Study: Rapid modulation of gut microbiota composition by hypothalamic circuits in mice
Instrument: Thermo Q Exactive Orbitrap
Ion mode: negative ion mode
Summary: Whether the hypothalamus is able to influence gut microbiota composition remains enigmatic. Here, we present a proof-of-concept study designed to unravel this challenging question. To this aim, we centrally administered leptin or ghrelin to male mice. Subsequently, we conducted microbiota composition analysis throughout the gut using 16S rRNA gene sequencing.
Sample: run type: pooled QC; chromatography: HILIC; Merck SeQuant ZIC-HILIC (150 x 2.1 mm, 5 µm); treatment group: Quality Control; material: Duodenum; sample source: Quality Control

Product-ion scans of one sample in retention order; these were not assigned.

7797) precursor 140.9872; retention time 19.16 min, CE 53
62.297	643
64.509	691
65.375	712
82.697	727
91.989	999
115.099	780

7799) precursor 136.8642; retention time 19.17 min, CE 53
56.005	189
56.938	187
93.035	662
136.864	999

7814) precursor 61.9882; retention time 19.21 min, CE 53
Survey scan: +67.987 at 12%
61.988	999

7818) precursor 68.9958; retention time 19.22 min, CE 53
51.509	882
51.549	783
51.808	999
55.535	906
58.224	921

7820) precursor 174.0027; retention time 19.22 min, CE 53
60.344	54
61.988	999
63.668	45
64.389	51
66.372	48
74.361	51
91.991	90
142.402	65
160.612	57

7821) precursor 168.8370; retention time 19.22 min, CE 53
86.264	642
104.305	560
161.044	612
168.838	999

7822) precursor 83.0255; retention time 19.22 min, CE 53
53.061	180
80.348	176
83.025	999

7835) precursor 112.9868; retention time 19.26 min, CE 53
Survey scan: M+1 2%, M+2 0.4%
68.996	999
112.987	32

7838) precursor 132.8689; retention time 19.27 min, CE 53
60.902	96
68.996	708
71.014	254
91.993	102
112.987	161
115.005	401
132.869	999

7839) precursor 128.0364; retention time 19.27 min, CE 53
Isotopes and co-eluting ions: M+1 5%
54.267	155
58.272	159
64.034	160
66.370	174
74.504	185
86.596	200
91.991	212
99.546	192
128.037	999

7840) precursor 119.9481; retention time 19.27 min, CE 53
58.923	45
61.988	999
91.990	54
97.999	53

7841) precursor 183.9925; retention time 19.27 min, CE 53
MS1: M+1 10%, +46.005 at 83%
51.913	71
57.975	94
61.069	88
68.996	999
69.999	535
91.990	157
101.919	81
112.987	154
113.990	198

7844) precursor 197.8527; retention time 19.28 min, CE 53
61.988	999
67.097	26
68.996	54
91.991	57
107.056	32

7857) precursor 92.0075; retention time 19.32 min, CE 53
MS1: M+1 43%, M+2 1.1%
62.119	933
73.255	971
75.602	999
80.087	954
83.794	991
85.833	908

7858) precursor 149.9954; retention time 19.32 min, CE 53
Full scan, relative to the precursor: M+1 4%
61.012	648
74.073	617
91.990	999
129.058	842

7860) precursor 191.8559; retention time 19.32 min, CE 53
61.988	999
91.993	155
94.915	92
99.083	85
145.863	559
163.874	275
180.025	109

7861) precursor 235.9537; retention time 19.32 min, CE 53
53.057	40
56.020	29
61.988	999
75.951	43
91.993	55
104.885	38
172.878	42
203.163	37

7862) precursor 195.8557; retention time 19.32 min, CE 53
51.134	39
61.122	55
61.988	999
66.599	51
67.544	45
72.440	46
120.732	48
183.770	51

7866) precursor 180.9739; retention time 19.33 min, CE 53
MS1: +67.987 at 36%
75.069	446
91.987	489
91.993	861
92.921	999
100.005	419
112.988	568

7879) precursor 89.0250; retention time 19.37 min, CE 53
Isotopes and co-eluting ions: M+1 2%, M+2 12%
67.628	23
71.014	22
81.097	18
87.262	18
89.025	999

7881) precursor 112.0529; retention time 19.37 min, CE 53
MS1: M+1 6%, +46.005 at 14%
51.633	92
52.498	80
68.758	91
92.129	115
108.801	100
112.053	999

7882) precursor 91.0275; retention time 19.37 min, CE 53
51.913	893
52.568	868
59.750	929
77.002	999
80.422	980

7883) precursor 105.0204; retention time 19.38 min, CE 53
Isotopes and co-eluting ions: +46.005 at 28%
54.062	114
59.014	999
73.014	139

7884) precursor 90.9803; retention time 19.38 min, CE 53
55.600	701
57.385	668
61.045	739
69.159	741
72.994	999

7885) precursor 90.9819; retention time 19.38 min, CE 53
54.207	786
59.689	842
61.248	879
63.141	999
81.707	960

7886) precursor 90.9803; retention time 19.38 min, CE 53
55.202	709
57.904	700
59.985	999
63.408	779
67.626	853
84.322	858
85.157	813

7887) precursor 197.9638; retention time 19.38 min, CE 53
61.988	999
68.996	69
89.102	24
91.990	38

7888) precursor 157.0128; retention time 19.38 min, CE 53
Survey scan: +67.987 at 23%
54.399	193
55.964	201
58.644	196
59.516	228
66.222	229
86.692	270
89.025	999
91.988	312

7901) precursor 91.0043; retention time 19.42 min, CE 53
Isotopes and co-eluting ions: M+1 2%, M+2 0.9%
51.745	776
55.591	875
55.940	813
56.652	803
72.005	999

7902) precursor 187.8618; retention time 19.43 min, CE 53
61.988	999
141.869	610
159.880	381
187.861	57

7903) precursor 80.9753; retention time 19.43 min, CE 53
51.674	704
51.995	864
53.989	713
60.877	999
63.630	819
63.745	790
65.351	822
65.524	768
72.729	841
74.343	868

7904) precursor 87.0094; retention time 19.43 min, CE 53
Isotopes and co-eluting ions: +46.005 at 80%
50.320	520
59.164	547
87.009	999

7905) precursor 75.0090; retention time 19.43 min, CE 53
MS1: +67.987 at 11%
54.895	85
75.009	999

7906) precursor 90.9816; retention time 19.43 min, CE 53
55.841	806
66.373	935
69.224	999

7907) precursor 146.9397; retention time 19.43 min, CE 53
61.988	999

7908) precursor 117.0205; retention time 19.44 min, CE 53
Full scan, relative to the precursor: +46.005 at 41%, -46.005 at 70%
63.829	235
65.419	233
70.764	251
72.377	244
73.030	999
95.084	249
99.927	341

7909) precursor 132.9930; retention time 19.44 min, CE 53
51.033	156
67.045	147
68.996	999
71.014	391
91.991	332
105.928	178
115.005	408

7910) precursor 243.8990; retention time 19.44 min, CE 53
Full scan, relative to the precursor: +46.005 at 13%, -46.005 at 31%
61.988	999
62.081	124
91.991	266
111.073	114

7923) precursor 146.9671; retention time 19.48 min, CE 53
61.988	999

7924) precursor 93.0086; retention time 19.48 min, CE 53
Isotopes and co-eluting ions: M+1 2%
51.724	936
57.323	844
64.321	964
86.365	999

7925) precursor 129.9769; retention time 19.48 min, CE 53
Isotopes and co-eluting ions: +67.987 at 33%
61.988	999
68.455	23
91.992	38

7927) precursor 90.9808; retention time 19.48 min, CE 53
62.922	866
75.521	964
88.599	999

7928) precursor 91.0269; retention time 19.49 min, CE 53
56.362	999
60.581	910
68.960	913
83.113	942

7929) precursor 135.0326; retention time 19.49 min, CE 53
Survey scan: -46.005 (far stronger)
65.014	421
66.010	241
89.025	253
91.993	178
92.026	999
135.033	682

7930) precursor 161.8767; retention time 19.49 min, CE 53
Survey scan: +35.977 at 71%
52.936	360
61.989	733
84.000	388
110.142	419
111.065	393
143.866	999
161.878	681

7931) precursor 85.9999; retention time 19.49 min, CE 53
51.191	225
51.289	234
54.806	272
71.456	254
73.629	274
74.221	244
77.211	240
77.710	276
86.000	999

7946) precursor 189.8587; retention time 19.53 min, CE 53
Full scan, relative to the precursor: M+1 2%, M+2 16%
61.988	999
143.866	540
161.877	354
189.859	43

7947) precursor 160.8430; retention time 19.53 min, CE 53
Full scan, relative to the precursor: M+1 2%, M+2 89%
52.631	34
61.143	40
69.603	40
88.266	43
102.073	44
121.302	46
126.696	41
160.843	999

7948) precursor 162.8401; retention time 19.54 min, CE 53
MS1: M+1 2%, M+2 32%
51.904	49
61.988	212
107.972	43
110.107	52
162.840	999

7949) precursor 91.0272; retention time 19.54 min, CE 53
53.406	999
56.606	958
80.806	768

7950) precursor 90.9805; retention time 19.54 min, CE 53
52.061	837
53.982	999
57.063	781
60.916	967
69.030	881
76.933	811
77.093	789
81.014	813
82.033	951
87.963	955

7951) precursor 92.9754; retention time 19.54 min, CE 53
53.467	790
54.903	999
60.763	970
65.014	773
83.397	904
88.959	979
89.741	976

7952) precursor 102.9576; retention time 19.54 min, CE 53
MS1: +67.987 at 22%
55.716	347
70.813	376
83.012	386
91.183	411
91.991	999
101.332	477

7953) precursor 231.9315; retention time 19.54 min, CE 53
56.786	112
61.988	999
65.897	115
99.927	329
146.735	132

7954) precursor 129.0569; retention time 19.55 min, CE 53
50.361	72
51.555	69
59.866	78
77.214	93
84.944	999

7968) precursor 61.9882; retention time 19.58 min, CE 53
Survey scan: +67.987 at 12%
61.988	999

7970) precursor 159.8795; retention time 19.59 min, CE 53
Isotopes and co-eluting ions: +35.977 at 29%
52.079	68
61.988	999
65.894	78
110.134	72
141.869	326
159.880	255

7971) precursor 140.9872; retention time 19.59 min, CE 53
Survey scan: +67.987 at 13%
64.578	986
76.970	846
77.696	909
79.566	868
81.835	992
82.363	898
83.338	851
86.806	858
96.961	908
139.391	999

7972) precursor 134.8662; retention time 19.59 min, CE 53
65.015	300
89.025	271
90.947	79
91.991	172
92.026	668
134.867	999

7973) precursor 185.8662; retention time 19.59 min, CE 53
57.975	136
61.988	999
91.106	94
97.081	121
139.874	488
157.885	237
162.155	115

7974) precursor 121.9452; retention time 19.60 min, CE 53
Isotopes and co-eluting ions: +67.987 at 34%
61.988	999
86.110	157
94.031	367

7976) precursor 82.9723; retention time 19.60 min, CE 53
62.852	999
68.481	911
73.801	967
76.702	988

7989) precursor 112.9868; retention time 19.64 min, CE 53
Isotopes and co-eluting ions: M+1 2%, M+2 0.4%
68.996	999
112.987	37

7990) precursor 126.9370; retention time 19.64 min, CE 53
82.947	999
91.992	118
125.143	57

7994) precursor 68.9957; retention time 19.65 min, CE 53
55.827	999

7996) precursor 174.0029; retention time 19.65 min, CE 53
55.001	69
61.988	999
124.036	75
129.040	86

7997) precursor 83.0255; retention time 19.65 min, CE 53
57.121	144
58.566	145
63.540	147
64.276	174
67.847	149
68.841	155
83.026	999

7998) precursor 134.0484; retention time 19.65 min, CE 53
69.921	192
91.990	290
107.038	411
134.048	999

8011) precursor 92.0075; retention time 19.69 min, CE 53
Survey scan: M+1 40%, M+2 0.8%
51.417	748
89.723	999

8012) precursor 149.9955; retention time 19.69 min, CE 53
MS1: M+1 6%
55.743	881
111.514	999

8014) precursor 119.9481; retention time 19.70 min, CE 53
51.013	34
51.902	28
56.889	34
61.988	999
62.981	32
65.975	32
68.900	32
69.990	29
73.927	33
73.960	31
81.875	34
90.004	33
91.935	39
91.993	43
94.130	32
108.130	38
110.996	34
119.948	34

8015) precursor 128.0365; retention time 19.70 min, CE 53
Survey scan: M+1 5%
74.900	244
85.896	219
91.990	335
109.844	257
128.037	999

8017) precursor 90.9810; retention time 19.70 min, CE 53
55.489	891
70.798	786
71.670	999

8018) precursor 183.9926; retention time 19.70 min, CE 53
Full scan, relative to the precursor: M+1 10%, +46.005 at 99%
57.976	129
68.996	999
69.999	563
91.988	74
91.993	128
94.950	74
113.990	237
173.033	77
